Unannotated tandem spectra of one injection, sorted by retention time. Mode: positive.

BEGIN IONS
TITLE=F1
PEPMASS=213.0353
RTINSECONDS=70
211.097 6
204.019 9
179.956 6
176.008 47
159.007 6
158.015 6
148.965 6
146.005 49
138.001 7
137.035 6
137.001 100
135.053 6
134.978 14
134.943 7
132.996 6
130.088 5
116.004 14
107.995 8
107.000 14
103.054 7
97.992 21
90.987 10
END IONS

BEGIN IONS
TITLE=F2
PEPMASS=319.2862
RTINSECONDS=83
259.002 4
252.976 5
241.989 6
240.986 39
240.909 5
239.931 5
229.107 5
224.912 4
206.975 4
200.975 6
198.986 4
197.056 5
180.982 11
164.969 4
162.973 100
162.816 4
162.149 5
161.117 4
160.126 4
149.960 4
118.985 5
82.100 5
END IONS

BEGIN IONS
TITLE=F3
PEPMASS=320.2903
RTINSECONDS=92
302.180 6
279.025 5
259.000 5
245.057 5
242.979 17
241.930 5
241.099 5
240.986 53
240.897 5
239.977 4
227.216 7
212.964 7
209.983 7
200.967 5
181.991 5
180.982 22
164.970 9
163.976 20
162.973 100
147.952 16
135.952 8
134.979 7
END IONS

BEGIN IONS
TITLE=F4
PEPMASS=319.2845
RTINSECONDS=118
299.938 9
288.074 7
258.036 7
243.000 7
240.986 53
221.030 7
209.973 8
199.979 9
181.984 7
180.981 21
165.977 6
164.962 5
163.977 6
162.972 100
158.981 7
155.086 6
152.060 6
136.995 6
135.976 6
134.955 8
END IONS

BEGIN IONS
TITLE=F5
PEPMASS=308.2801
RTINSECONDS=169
306.145 91
300.221 53
292.222 84
290.209 100
290.129 50
264.004 46
257.116 54
248.965 62
235.051 57
231.104 61
230.953 75
229.190 51
214.995 64
205.068 52
196.169 74
181.058 45
154.843 48
149.061 45
136.972 79
133.067 48
125.120 51
117.081 54
END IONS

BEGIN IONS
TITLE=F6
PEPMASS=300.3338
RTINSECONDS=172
298.306 46
267.076 48
263.729 100
261.098 58
257.260 47
257.094 50
242.241 48
235.166 56
232.107 59
223.940 54
221.121 52
221.046 68
218.023 47
215.106 50
209.153 56
183.100 52
175.973 57
171.121 46
162.097 58
140.143 74
126.092 46
123.035 48
END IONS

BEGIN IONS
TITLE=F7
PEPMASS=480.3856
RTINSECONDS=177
478.277 100
478.242 75
462.276 95
448.202 63
442.314 55
430.257 98
420.239 58
378.218 98
377.234 58
374.195 59
359.139 55
318.981 55
297.076 57
277.100 57
255.126 55
252.099 63
228.032 66
202.073 82
177.089 55
155.062 86
139.012 82
123.013 67
END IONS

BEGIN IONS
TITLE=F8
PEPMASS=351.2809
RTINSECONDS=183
349.238 23
349.189 100
349.104 41
335.255 20
327.654 17
307.185 24
285.117 18
271.129 24
269.115 43
255.132 24
223.130 17
223.058 17
202.141 19
195.060 18
181.094 18
167.109 17
150.049 17
143.085 19
135.112 18
135.080 17
127.039 17
125.063 17
END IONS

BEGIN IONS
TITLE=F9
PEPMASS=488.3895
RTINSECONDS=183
455.269 71
433.237 73
423.181 79
419.248 81
413.265 100
413.198 67
407.129 96
313.104 97
302.075 69
285.110 77
263.124 74
242.018 69
206.121 69
169.105 74
140.104 83
139.031 73
138.979 79
136.974 66
123.077 67
119.053 80
112.046 83
95.084 74
END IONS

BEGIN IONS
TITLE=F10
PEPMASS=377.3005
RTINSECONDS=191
375.214 100
375.177 79
358.221 40
347.176 42
341.178 44
328.122 42
318.701 38
313.221 42
301.154 36
249.073 39
229.073 34
227.105 34
225.073 36
217.113 44
205.081 75
183.114 39
177.085 35
167.071 39
165.089 40
155.106 34
151.080 44
103.054 48
END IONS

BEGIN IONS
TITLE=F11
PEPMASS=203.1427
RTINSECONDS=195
180.983 56
176.986 38
176.050 34
175.006 38
174.051 34
173.047 45
171.090 40
165.007 33
164.979 38
162.972 47
161.098 43
159.087 36
159.009 40
157.097 42
151.007 37
147.117 39
146.062 44
144.048 33
138.947 36
130.062 100
124.038 42
65.066 43
END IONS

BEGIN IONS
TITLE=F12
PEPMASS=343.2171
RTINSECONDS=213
312.190 35
311.198 24
310.192 100
292.197 9
268.094 8
265.177 10
263.035 11
251.197 8
233.039 8
195.101 13
193.120 8
189.130 9
178.126 8
176.142 8
164.141 8
162.124 16
141.116 8
134.983 16
134.055 13
121.061 8
115.032 9
93.070 8
END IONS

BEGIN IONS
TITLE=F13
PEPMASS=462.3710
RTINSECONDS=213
459.235 80
407.170 63
371.145 65
369.148 77
342.189 62
306.029 63
303.101 62
295.174 62
266.139 62
255.114 66
226.083 67
225.115 70
206.994 100
189.007 75
181.081 66
170.954 59
163.004 65
155.089 73
149.026 68
139.055 61
129.066 62
86.914 85
END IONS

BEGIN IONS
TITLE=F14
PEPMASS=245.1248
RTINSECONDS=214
243.178 44
235.121 46
218.042 48
209.038 44
207.123 44
197.134 48
191.040 45
186.099 46
182.111 45
179.108 47
176.999 59
170.030 56
168.042 56
167.099 55
162.973 58
153.931 50
132.994 100
128.061 84
118.997 48
109.064 46
105.071 92
103.052 46
END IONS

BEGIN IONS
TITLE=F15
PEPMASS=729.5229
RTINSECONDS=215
396.157 4
391.200 6
390.196 23
389.194 100
387.170 8
373.199 4
366.197 5
365.193 27
344.150 6
343.151 19
325.146 7
285.143 4
247.135 5
245.111 7
232.105 4
231.099 14
205.082 5
199.076 6
191.066 23
187.070 5
166.056 4
165.050 17
END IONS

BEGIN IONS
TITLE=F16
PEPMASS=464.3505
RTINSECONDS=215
462.280 100
415.204 24
384.029 25
380.143 24
378.782 24
376.213 49
360.185 25
352.165 28
335.190 29
310.165 35
296.180 27
285.131 25
282.133 39
280.153 47
239.046 25
228.102 25
219.097 28
181.022 30
171.082 25
155.054 25
143.082 24
128.064 23
END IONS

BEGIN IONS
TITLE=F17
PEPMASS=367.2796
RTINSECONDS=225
365.195 11
349.198 6
334.207 9
333.202 44
331.190 7
325.144 8
318.215 6
289.176 19
289.071 6
279.117 6
261.107 6
237.073 28
222.120 10
221.113 25
220.108 11
219.104 6
208.103 11
207.099 100
205.121 7
195.098 7
177.089 6
165.050 8
END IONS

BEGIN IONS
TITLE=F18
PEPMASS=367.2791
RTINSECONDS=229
365.191 37
365.135 19
333.198 50
289.177 44
281.186 16
279.122 21
271.151 20
263.091 16
247.124 19
245.154 25
237.073 65
223.068 20
221.115 36
221.072 19
220.104 17
208.099 17
207.099 79
206.087 17
193.081 43
165.052 100
151.039 23
111.014 16
END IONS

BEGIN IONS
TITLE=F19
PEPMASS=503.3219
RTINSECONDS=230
501.276 40
501.223 40
486.218 44
485.222 40
439.244 37
397.181 40
369.177 37
351.164 60
331.180 40
326.185 40
315.150 39
308.166 38
267.084 100
261.095 43
253.067 40
231.053 46
210.006 50
199.041 41
155.091 43
138.048 44
109.100 39
107.045 50
END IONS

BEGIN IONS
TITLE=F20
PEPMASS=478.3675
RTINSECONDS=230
478.365 62
476.351 48
460.263 96
437.848 57
401.228 71
376.210 44
368.198 47
341.214 49
303.132 45
298.153 46
294.171 80
287.842 46
251.091 46
241.075 51
237.073 100
229.088 53
219.064 86
206.127 55
194.802 49
159.122 57
159.006 48
106.889 43
END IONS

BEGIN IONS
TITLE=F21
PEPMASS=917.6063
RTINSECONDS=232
594.300 6
592.341 6
591.272 4
566.943 4
553.099 5
505.236 8
504.230 12
503.224 12
485.216 6
481.235 4
478.291 5
453.173 6
439.201 10
438.196 44
437.194 100
381.172 5
377.227 5
348.030 4
301.133 4
292.735 5
211.149 5
98.061 5
END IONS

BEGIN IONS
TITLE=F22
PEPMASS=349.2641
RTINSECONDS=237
347.191 77
336.174 47
315.191 81
306.221 47
303.128 47
300.214 44
275.125 52
271.070 47
262.115 70
249.106 66
238.124 52
221.113 100
193.100 47
180.077 72
179.105 44
171.115 80
165.092 55
159.121 68
147.118 48
123.086 50
105.067 60
93.037 52
END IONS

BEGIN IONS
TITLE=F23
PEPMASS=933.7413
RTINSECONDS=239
705.266 8
657.304 7
650.272 7
507.676 7
479.280 17
478.278 100
460.264 7
436.233 7
428.232 7
376.208 12
375.211 8
363.209 9
351.190 8
347.158 8
338.048 8
327.150 7
299.150 8
287.066 8
271.126 7
211.149 7
184.136 9
173.024 8
END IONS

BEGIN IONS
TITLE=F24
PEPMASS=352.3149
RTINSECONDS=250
335.222 19
334.237 27
320.211 13
319.209 7
317.213 7
274.088 9
244.959 7
218.173 28
209.086 7
205.120 7
200.161 23
199.965 7
199.878 7
168.137 7
141.835 7
136.083 7
135.080 100
108.087 7
108.052 8
107.048 19
105.074 7
96.088 9
END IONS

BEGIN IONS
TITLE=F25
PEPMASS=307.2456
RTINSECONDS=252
305.199 13
305.152 11
247.127 5
245.113 6
239.117 6
238.113 5
231.139 4
230.956 7
222.115 5
221.111 7
217.081 6
207.131 16
206.126 100
204.115 6
191.101 6
189.091 4
165.049 21
165.014 4
125.090 5
111.045 4
108.048 6
107.046 11
END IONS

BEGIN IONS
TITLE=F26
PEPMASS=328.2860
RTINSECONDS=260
326.239 15
311.200 9
311.164 8
296.160 9
285.145 9
261.141 9
244.143 100
229.160 9
229.081 19
217.081 8
209.152 8
207.091 8
203.103 71
181.124 9
165.025 7
164.080 14
163.108 9
161.098 8
157.922 8
120.993 8
105.074 8
95.083 8
END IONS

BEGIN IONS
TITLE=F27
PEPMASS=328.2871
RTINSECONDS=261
313.176 7
311.159 12
307.157 9
285.148 15
269.105 10
257.158 8
251.079 8
245.145 10
244.143 100
236.160 8
225.168 9
204.107 8
203.103 54
167.070 13
158.109 8
156.084 9
154.945 7
149.054 8
133.110 8
120.917 8
119.088 8
61.932 7
END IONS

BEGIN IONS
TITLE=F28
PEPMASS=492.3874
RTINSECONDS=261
489.336 60
474.269 63
453.306 69
348.156 73
341.203 62
330.662 63
324.209 58
322.157 100
305.148 99
290.078 64
272.103 63
261.185 92
259.888 57
249.181 57
240.186 70
235.060 65
223.074 66
151.107 72
144.101 64
117.068 57
95.085 62
75.047 63
END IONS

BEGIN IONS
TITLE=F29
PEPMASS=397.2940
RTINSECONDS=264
395.236 58
359.132 60
340.119 100
328.222 70
327.191 55
319.194 70
311.171 66
311.087 61
280.145 69
279.154 87
276.106 58
263.157 55
224.160 63
223.115 68
221.128 57
200.095 62
171.074 60
168.006 62
165.055 62
163.108 55
133.062 57
131.088 57
END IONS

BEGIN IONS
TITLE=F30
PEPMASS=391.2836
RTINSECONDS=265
373.198 16
359.210 12
358.204 17
357.202 96
303.117 10
287.162 12
265.107 12
263.085 15
247.127 11
233.116 11
222.076 16
218.093 15
205.081 19
202.096 18
193.087 14
192.073 13
191.067 100
165.048 12
159.039 14
152.979 10
151.036 15
107.051 10
END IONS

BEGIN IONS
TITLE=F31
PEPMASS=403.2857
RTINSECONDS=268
385.222 11
363.194 10
320.140 11
307.133 14
303.111 10
299.158 20
276.057 11
271.168 14
257.125 10
245.113 25
229.118 11
227.061 10
215.074 11
211.068 10
207.088 20
205.081 100
193.081 10
179.066 12
179.033 15
161.101 10
159.074 10
141.968 10
END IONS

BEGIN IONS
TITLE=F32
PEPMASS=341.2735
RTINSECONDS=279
325.208 100
323.197 85
305.216 51
299.094 53
289.174 46
269.226 45
255.139 55
243.181 46
239.185 48
207.129 45
195.102 44
191.107 44
171.116 70
165.089 45
159.077 45
151.112 44
138.048 48
131.093 45
121.103 44
109.064 49
105.082 58
97.061 46
END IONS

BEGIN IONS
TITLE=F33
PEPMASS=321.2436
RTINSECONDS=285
319.220 32
301.216 23
287.049 14
273.185 21
240.990 35
223.175 14
220.143 14
177.052 15
169.141 39
168.137 100
167.161 15
165.053 28
162.970 21
162.146 16
158.089 14
155.083 14
153.050 25
150.006 18
149.132 14
148.115 14
140.986 14
119.088 16
END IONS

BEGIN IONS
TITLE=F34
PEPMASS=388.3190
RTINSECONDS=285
357.200 37
347.165 15
315.192 15
310.210 18
309.204 100
300.177 15
285.141 15
263.086 22
256.066 15
249.003 14
235.124 14
216.911 17
206.127 14
205.080 31
202.090 17
194.122 16
190.946 15
188.026 14
174.002 16
173.055 15
151.035 26
134.099 19
END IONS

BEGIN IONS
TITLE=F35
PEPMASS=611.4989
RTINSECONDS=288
575.362 14
507.301 17
343.178 53
331.186 14
328.218 15
327.165 12
326.175 36
325.168 81
323.155 14
318.214 21
308.163 16
307.158 46
292.199 12
291.191 30
275.115 23
271.122 12
258.112 20
257.105 100
253.110 18
240.095 23
239.093 88
209.083 14
END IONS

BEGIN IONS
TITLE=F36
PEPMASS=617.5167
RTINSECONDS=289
333.173 7
332.238 9
332.187 17
331.186 100
329.212 12
329.174 11
328.220 11
315.160 11
314.178 9
313.174 14
312.197 6
310.201 9
309.202 24
257.108 7
245.112 13
219.091 8
216.108 8
205.081 9
187.031 8
179.035 8
166.999 6
165.049 8
END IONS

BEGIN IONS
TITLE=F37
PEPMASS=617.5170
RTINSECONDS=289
333.191 5
332.189 14
331.185 100
330.169 3
329.213 4
329.171 7
328.222 3
315.168 3
314.173 3
313.176 9
310.205 4
309.203 10
257.107 5
245.112 6
239.092 3
233.105 3
216.110 3
187.035 3
173.057 4
159.038 3
116.989 3
103.984 3
END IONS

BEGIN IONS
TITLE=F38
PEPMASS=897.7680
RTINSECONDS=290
617.400 11
615.377 11
613.393 10
612.387 33
611.385 100
609.370 8
507.299 34
439.236 21
343.179 17
331.185 15
329.161 7
326.170 10
325.167 82
308.161 16
307.157 76
305.140 10
275.117 19
257.105 56
253.113 9
240.097 12
239.095 80
227.094 8
END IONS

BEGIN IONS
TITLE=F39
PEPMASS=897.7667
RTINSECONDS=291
617.401 7
615.382 7
613.389 8
612.384 26
611.382 68
609.365 11
507.297 28
505.282 13
439.236 12
343.177 25
331.182 17
329.171 11
326.172 15
325.167 63
323.154 8
308.161 14
307.157 100
275.117 24
258.106 10
257.105 76
240.097 23
239.095 84
END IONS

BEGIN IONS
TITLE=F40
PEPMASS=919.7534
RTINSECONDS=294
639.376 30
637.373 28
635.372 60
634.371 60
633.365 100
611.382 41
529.282 30
501.251 27
435.191 27
405.161 29
365.165 28
353.160 26
347.153 53
343.183 30
343.138 27
331.172 31
329.140 34
307.153 49
270.111 30
257.101 41
225.076 30
223.063 39
END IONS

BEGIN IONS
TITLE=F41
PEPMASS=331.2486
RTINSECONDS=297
329.244 10
329.217 17
329.166 13
325.165 19
315.214 9
313.175 10
307.200 8
307.159 15
251.151 9
247.162 12
246.159 100
244.144 9
231.211 11
229.074 15
207.095 11
205.115 9
200.149 9
188.077 12
176.150 8
157.103 9
121.068 8
105.879 8
END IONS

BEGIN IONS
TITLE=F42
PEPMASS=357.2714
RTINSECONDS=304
339.264 4
302.216 2
287.226 3
273.158 2
271.221 16
270.218 100
269.209 4
246.178 3
243.139 3
239.195 2
230.176 10
229.170 38
223.165 2
216.157 3
190.138 5
189.130 4
176.120 3
165.126 2
163.106 2
159.112 3
150.096 4
149.091 9
END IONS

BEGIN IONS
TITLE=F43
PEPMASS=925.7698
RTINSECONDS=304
923.217 48
922.213 100
643.528 30
641.538 49
640.526 30
639.525 94
635.522 23
617.542 27
357.246 41
355.268 35
353.244 27
349.245 24
339.242 24
331.257 95
325.243 22
314.249 23
313.244 54
307.228 38
241.126 24
229.131 70
217.128 26
211.109 30
END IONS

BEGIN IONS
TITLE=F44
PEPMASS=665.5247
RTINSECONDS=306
480.253 8
381.192 18
380.187 16
379.183 100
373.163 12
358.207 8
357.199 43
355.160 9
349.165 9
341.213 8
333.206 11
309.140 10
292.142 15
291.128 9
270.157 15
251.101 17
211.057 8
199.075 8
198.060 9
189.087 11
171.040 14
117.996 8
END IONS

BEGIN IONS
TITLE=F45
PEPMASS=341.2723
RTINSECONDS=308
339.192 100
337.152 15
324.199 18
323.194 19
320.174 19
298.154 16
296.143 17
264.972 14
262.142 15
243.095 15
233.146 16
231.033 17
219.142 17
200.145 17
193.120 15
173.129 15
171.111 15
151.115 16
144.094 15
140.073 17
117.071 15
115.057 18
END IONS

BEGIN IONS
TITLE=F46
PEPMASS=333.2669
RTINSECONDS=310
247.131 3
245.115 2
236.102 4
221.113 3
205.116 13
204.112 100
203.104 4
193.083 2
167.066 3
163.072 4
135.078 18
END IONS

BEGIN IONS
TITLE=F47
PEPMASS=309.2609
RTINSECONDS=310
307.220 19
294.219 8
293.213 8
275.200 13
273.199 9
268.226 14
267.111 9
251.097 10
249.081 9
235.126 12
233.185 13
208.102 11
207.099 100
190.117 10
183.018 8
179.042 10
176.146 9
164.146 8
156.087 9
155.101 9
121.056 9
101.008 8
END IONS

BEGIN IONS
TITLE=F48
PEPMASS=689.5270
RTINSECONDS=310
687.384 13
687.274 8
380.182 15
379.185 55
377.229 10
375.175 7
361.173 21
359.205 8
358.205 25
357.204 100
355.187 19
339.195 15
333.195 7
333.144 9
333.020 7
328.159 6
311.163 45
310.150 10
255.048 7
190.060 8
185.051 7
167.074 7
END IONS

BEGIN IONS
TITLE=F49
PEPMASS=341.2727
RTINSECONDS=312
339.193 100
339.035 12
325.214 12
324.200 15
323.195 72
319.693 13
301.216 11
283.081 11
271.166 11
229.074 11
225.067 12
219.103 11
172.115 11
159.084 12
147.120 12
146.107 12
142.078 15
134.104 11
131.086 20
130.981 11
127.145 11
123.078 13
END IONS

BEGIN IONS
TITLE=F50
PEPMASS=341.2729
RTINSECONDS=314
339.250 16
339.191 22
324.200 37
323.199 100
301.043 13
250.077 10
249.080 13
227.123 12
214.159 10
201.167 11
187.149 16
180.996 12
179.143 10
173.131 11
161.974 10
161.132 11
157.100 10
155.099 11
133.105 10
127.109 11
105.070 10
69.939 10
END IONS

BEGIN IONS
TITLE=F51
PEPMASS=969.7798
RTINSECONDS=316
642.374 13
641.371 20
623.359 20
543.278 13
541.281 62
459.206 27
368.178 10
367.180 20
357.168 15
355.187 14
355.157 19
350.172 25
349.170 74
337.178 14
331.159 100
313.143 13
267.090 14
265.074 15
261.075 10
249.079 60
236.062 14
231.069 12
END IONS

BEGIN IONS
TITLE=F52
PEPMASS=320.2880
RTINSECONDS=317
318.217 100
318.122 55
304.690 46
301.211 40
300.201 61
297.096 44
279.187 40
275.089 41
245.153 65
229.004 46
221.188 43
214.130 40
187.147 42
173.095 44
172.125 42
165.058 45
141.072 44
129.071 41
120.085 43
115.053 42
114.124 42
95.046 40
END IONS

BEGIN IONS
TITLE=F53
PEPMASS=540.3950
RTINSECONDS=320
537.279 33
499.005 32
498.496 34
481.245 32
464.399 32
453.239 35
430.227 36
408.204 41
336.205 38
336.175 34
308.163 31
302.143 37
280.155 100
275.195 33
264.043 33
257.194 38
250.167 34
236.127 35
225.016 32
220.150 34
179.105 32
155.084 31
END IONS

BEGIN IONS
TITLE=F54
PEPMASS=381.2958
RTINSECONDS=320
379.188 56
379.146 31
361.172 55
347.215 47
341.141 27
293.137 31
293.105 32
252.108 50
235.133 60
226.227 30
222.118 61
221.116 100
183.116 26
179.143 27
151.127 25
151.068 24
145.992 24
145.063 27
141.071 36
140.110 46
136.049 26
133.099 35
END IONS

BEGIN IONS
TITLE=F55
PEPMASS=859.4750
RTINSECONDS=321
857.522 4
673.822 3
666.682 3
557.283 3
547.326 4
473.418 3
464.257 3
447.289 9
446.288 28
443.156 5
442.155 28
441.153 100
422.270 3
355.147 3
347.184 3
314.092 3
295.134 3
291.868 3
285.045 2
271.140 3
179.985 4
151.110 3
END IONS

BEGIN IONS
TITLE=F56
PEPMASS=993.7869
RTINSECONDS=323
688.403 19
687.383 22
665.372 39
663.349 19
391.175 19
389.160 23
379.187 23
379.141 19
374.168 19
373.170 50
367.177 25
356.160 20
355.158 100
353.148 20
349.166 90
332.157 22
331.157 54
291.087 30
275.093 88
261.076 18
227.059 39
209.046 40
END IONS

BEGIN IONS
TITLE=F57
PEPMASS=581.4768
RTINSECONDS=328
541.282 72
477.259 64
469.258 68
417.374 60
403.297 57
383.200 54
331.181 57
325.204 69
309.194 56
299.205 100
271.158 78
261.106 56
251.200 57
251.062 59
227.922 59
227.132 67
225.133 56
200.152 54
197.134 64
173.129 53
123.082 62
105.072 62
END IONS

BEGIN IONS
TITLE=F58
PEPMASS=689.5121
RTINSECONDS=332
687.441 6
657.404 5
509.265 5
455.237 5
379.185 21
373.166 23
358.206 31
357.202 100
355.161 8
340.198 6
339.191 12
337.181 7
311.154 6
243.110 5
231.098 12
230.132 5
213.123 5
195.031 6
191.068 29
163.151 5
113.053 5
71.942 5
END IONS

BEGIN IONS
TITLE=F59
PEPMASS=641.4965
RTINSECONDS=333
358.209 4
357.202 7
355.180 4
347.126 3
335.209 7
334.206 22
333.203 100
331.176 4
317.202 4
316.197 6
315.193 17
314.157 3
311.175 3
232.144 4
215.142 8
206.084 3
205.080 6
192.070 3
191.068 4
165.049 3
153.051 10
121.025 3
END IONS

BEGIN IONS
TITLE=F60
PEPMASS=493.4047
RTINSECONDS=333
437.370 77
400.157 72
381.277 74
377.166 81
365.048 70
331.271 65
331.155 69
324.199 65
303.132 68
275.202 68
261.189 68
259.074 72
255.105 73
251.178 68
237.164 100
211.077 77
202.076 72
192.040 69
177.021 65
161.133 64
147.119 66
142.065 64
END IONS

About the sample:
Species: Cyanobacteria
MS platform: maXis
Preparation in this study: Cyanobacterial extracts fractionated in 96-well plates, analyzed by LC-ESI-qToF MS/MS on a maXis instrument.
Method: LC-ESI-qToF MS/MS, maXis
Study: Cyanobacteria
Repository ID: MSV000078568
